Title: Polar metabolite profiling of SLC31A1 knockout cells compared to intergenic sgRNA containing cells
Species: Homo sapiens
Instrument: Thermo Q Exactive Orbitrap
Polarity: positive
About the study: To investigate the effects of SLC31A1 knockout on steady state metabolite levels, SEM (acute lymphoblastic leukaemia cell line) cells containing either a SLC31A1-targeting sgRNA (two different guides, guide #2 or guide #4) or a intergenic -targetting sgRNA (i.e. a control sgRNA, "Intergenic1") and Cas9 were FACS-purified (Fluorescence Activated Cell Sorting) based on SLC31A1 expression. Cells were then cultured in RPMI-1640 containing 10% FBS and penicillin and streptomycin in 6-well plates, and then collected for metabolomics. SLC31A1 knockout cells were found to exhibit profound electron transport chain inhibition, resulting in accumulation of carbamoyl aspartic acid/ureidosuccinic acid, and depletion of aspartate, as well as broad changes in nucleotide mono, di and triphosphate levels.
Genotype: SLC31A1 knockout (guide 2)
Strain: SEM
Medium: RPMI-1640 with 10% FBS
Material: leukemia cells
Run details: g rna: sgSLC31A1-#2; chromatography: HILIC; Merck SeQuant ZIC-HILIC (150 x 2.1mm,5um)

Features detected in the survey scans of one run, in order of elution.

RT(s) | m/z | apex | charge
655 | 766.929 | 1.9e5 | -
655 | 155.045 | 1.2e5 | -
655 | 988.111 | 1.2e5 | -
656 | 212.086 | 4.6e5 | -
656 | 212.014 | 2.0e5 | -
656 | 447.067 | 1.7e5 | -
656 | 823.259 | 1.6e5 | -
656 | 766.621 | 1.5e5 | -
656 | 324.058 | 1.2e5 | -
657 | 618.447 | 4.9e5 | -
657 | 529.987 | 4.5e5 | -
657 | 710.034 | 4.0e5 | 1
657 | 823.426 | 3.0e5 | 3
657 | 201.051 | 2.8e5 | -
657 | 406.097 | 2.2e5 | -
657 | 322.076 | 1.8e5 | -
657 | 212.109 | 1.7e5 | -
657 | 389.129 | 1.7e5 | -
657 | 712.292 | 1.6e5 | -
657 | 283.042 | 1.6e5 | -
659 | 705.938 | 1.0e6 | -
659 | 222.040 | 3.4e5 | -
659 | 273.071 | 2.4e5 | -
659 | 830.590 | 2.0e5 | -
659 | 212.178 | 2.0e5 | -
660 | 154.097 | 5.4e5 | -
660 | 567.969 | 5.3e5 | 1
660 | 711.934 | 3.0e5 | -
660 | 618.573 | 2.7e5 | -
660 | 318.093 | 2.3e5 | -
660 | 766.698 | 2.1e5 | -
660 | 627.948 | 2.0e5 | -
660 | 214.034 | 1.3e5 | -
660 | 545.957 | 1.2e5 | -
661 | 212.084 | 5.6e5 | -
661 | 712.220 | 2.8e5 | -
661 | 711.863 | 2.0e5 | -
661 | 212.081 | 2.0e5 | -
661 | 272.039 | 1.8e5 | -
661 | 589.952 | 1.4e5 | -
662 | 570.998 | 1.0e6 | 1
662 | 214.099 | 5.1e5 | 1
662 | 705.794 | 4.3e5 | -
662 | 206.114 | 1.4e5 | -
662 | 348.092 | 1.3e5 | -
663 | 212.106 | 4.6e5 | -
663 | 273.037 | 2.3e5 | -
663 | 212.176 | 2.0e5 | -
663 | 551.953 | 2.0e5 | -
663 | 546.999 | 1.3e5 | -
663 | 205.155 | 1.2e5 | -
664 | 348.070 | 1.0e6 | 1
664 | 428.036 | 5.8e5 | 1
664 | 312.092 | 1.2e5 | -
666 | 329.097 | 3.8e5 | -
666 | 231.050 | 1.8e5 | -
666 | 824.261 | 1.4e5 | -
666 | 766.466 | 1.2e5 | -
667 | 426.047 | 1.8e5 | -
667 | 240.071 | 1.6e5 | -
668 | 249.060 | 6.5e5 | -
668 | 271.042 | 1.9e5 | -
668 | 243.061 | 1.5e5 | -
668 | 167.034 | 1.4e5 | -
669 | 307.077 | 3.4e5 | -
669 | 219.050 | 3.2e5 | -
669 | 205.082 | 1.7e5 | -
669 | 347.058 | 1.5e5 | -
669 | 282.081 | 1.4e5 | -
669 | 712.362 | 1.2e5 | -
670 | 231.061 | 5.5e5 | -
670 | 314.108 | 3.6e5 | -
670 | 193.134 | 3.6e5 | -
670 | 259.056 | 1.7e5 | -
670 | 212.012 | 1.7e5 | -
670 | 182.045 | 1.6e5 | -
670 | 426.991 | 1.6e5 | -
670 | 240.050 | 1.6e5 | -
671 | 405.009 | 1.1e6 | 1
671 | 422.035 | 3.4e5 | -
671 | 335.058 | 2.6e5 | -
671 | 383.217 | 2.4e5 | -
671 | 589.044 | 2.2e5 | -
671 | 737.993 | 2.0e5 | 1
671 | 204.050 | 1.6e5 | -
671 | 330.102 | 1.4e5 | -
671 | 89.071 | 1.3e5 | -
671 | 185.044 | 1.2e5 | -
673 | 365.082 | 8.5e5 | 1
673 | 278.087 | 3.3e5 | -
673 | 220.133 | 1.6e5 | -
673 | 306.081 | 1.3e5 | -
673 | 256.045 | 1.1e5 | -
674 | 584.088 | 4.0e5 | -
675 | 291.082 | 6.1e5 | 1
675 | 252.993 | 4.2e5 | -
675 | 226.056 | 3.3e5 | -
675 | 313.175 | 2.9e5 | -
675 | 319.063 | 2.9e5 | -
676 | 246.985 | 3.0e5 | -
676 | 369.100 | 2.7e5 | -
676 | 129.018 | 1.9e5 | -
676 | 165.051 | 1.4e5 | -
676 | 171.029 | 1.4e5 | -
677 | 191.066 | 2.2e5 | -
677 | 289.054 | 2.2e5 | -
677 | 280.066 | 2.0e5 | -
678 | 621.066 | 5.5e5 | -
678 | 181.008 | 4.5e5 | -
678 | 78.896 | 1.3e5 | -
678 | 482.997 | 1.3e5 | -
680 | 744.081 | 1.5e5 | -
680 | 319.113 | 1.3e5 | -
681 | 303.047 | 2.3e5 | -
681 | 712.149 | 2.2e5 | -
681 | 364.065 | 1.8e5 | -
682 | 709.646 | 1.1e6 | -
682 | 994.106 | 1.8e5 | -
682 | 78.881 | 1.6e5 | -
682 | 622.068 | 1.4e5 | -
682 | 302.048 | 1.4e5 | -
683 | 95.060 | 3.6e5 | -
683 | 247.056 | 3.4e5 | -
683 | 993.504 | 3.2e5 | -
683 | 993.705 | 2.7e5 | -
683 | 308.097 | 2.6e5 | -
683 | 621.944 | 2.2e5 | -
683 | 233.124 | 1.5e5 | -
683 | 78.896 | 1.3e5 | -
684 | 353.094 | 2.6e5 | -
684 | 175.144 | 2.5e5 | -
684 | 993.304 | 2.4e5 | -
684 | 279.159 | 2.2e5 | -
684 | 766.929 | 1.8e5 | -
684 | 255.028 | 1.8e5 | -
684 | 212.179 | 1.5e5 | -
684 | 829.090 | 1.3e5 | -
684 | 149.060 | 1.3e5 | -
684 | 178.048 | 1.3e5 | -
684 | 831.918 | 1.2e5 | -
685 | 116.034 | 1.0e6 | -
685 | 156.027 | 1.0e6 | -
685 | 710.505 | 9.5e5 | -
685 | 215.006 | 9.3e5 | 1
685 | 375.075 | 6.2e5 | -
685 | 621.818 | 5.2e5 | -
685 | 131.045 | 4.9e5 | -
685 | 827.754 | 4.7e5 | -
685 | 249.052 | 3.0e5 | -
685 | 297.060 | 2.5e5 | -
685 | 766.776 | 1.5e5 | -
685 | 185.092 | 1.3e5 | -
685 | 200.030 | 1.3e5 | -
685 | 277.010 | 1.3e5 | -
685 | 703.645 | 1.2e5 | -
686 | 621.192 | 1.1e6 | 2
686 | 258.061 | 1.1e6 | 1
686 | 289.044 | 7.8e5 | -
686 | 74.023 | 5.3e5 | -
686 | 710.648 | 4.9e5 | -
686 | 157.061 | 2.2e5 | -
686 | 175.071 | 1.9e5 | -
686 | 228.123 | 1.6e5 | -
686 | 420.318 | 1.5e5 | -
686 | 200.067 | 1.2e5 | -
686 | 397.045 | 1.2e5 | -
686 | 78.865 | 1.1e5 | -
686 | 375.063 | 1.1e5 | -
688 | 362.119 | 5.0e5 | 1
688 | 240.059 | 3.4e5 | -
688 | 221.014 | 3.0e5 | -
688 | 280.043 | 1.6e5 | -
688 | 134.039 | 1.5e5 | -
688 | 831.750 | 1.3e5 | 3
688 | 431.102 | 1.2e5 | -
689 | 434.105 | 9.0e5 | 1
689 | 828.923 | 2.2e5 | -
689 | 484.276 | 2.2e5 | 1
689 | 631.169 | 2.0e5 | -
689 | 456.088 | 1.4e5 | -
690 | 343.053 | 9.4e5 | 1
690 | 287.087 | 3.1e5 | -
690 | 993.905 | 2.4e5 | -
690 | 158.045 | 1.8e5 | -
690 | 375.114 | 1.5e5 | -
690 | 712.218 | 1.2e5 | -
690 | 994.306 | 1.2e5 | -
691 | 203.150 | 1.1e6 | 1
691 | 828.589 | 8.1e5 | -
691 | 828.756 | 3.8e5 | -
691 | 277.066 | 2.7e5 | -
691 | 404.025 | 2.2e5 | -
691 | 408.161 | 1.9e5 | -
691 | 360.113 | 1.7e5 | -
691 | 307.066 | 1.3e5 | -
691 | 707.647 | 1.2e5 | -
692 | 365.069 | 3.5e5 | -
692 | 248.076 | 3.2e5 | -
692 | 236.124 | 1.3e5 | -
693 | 290.050 | 2.6e5 | -
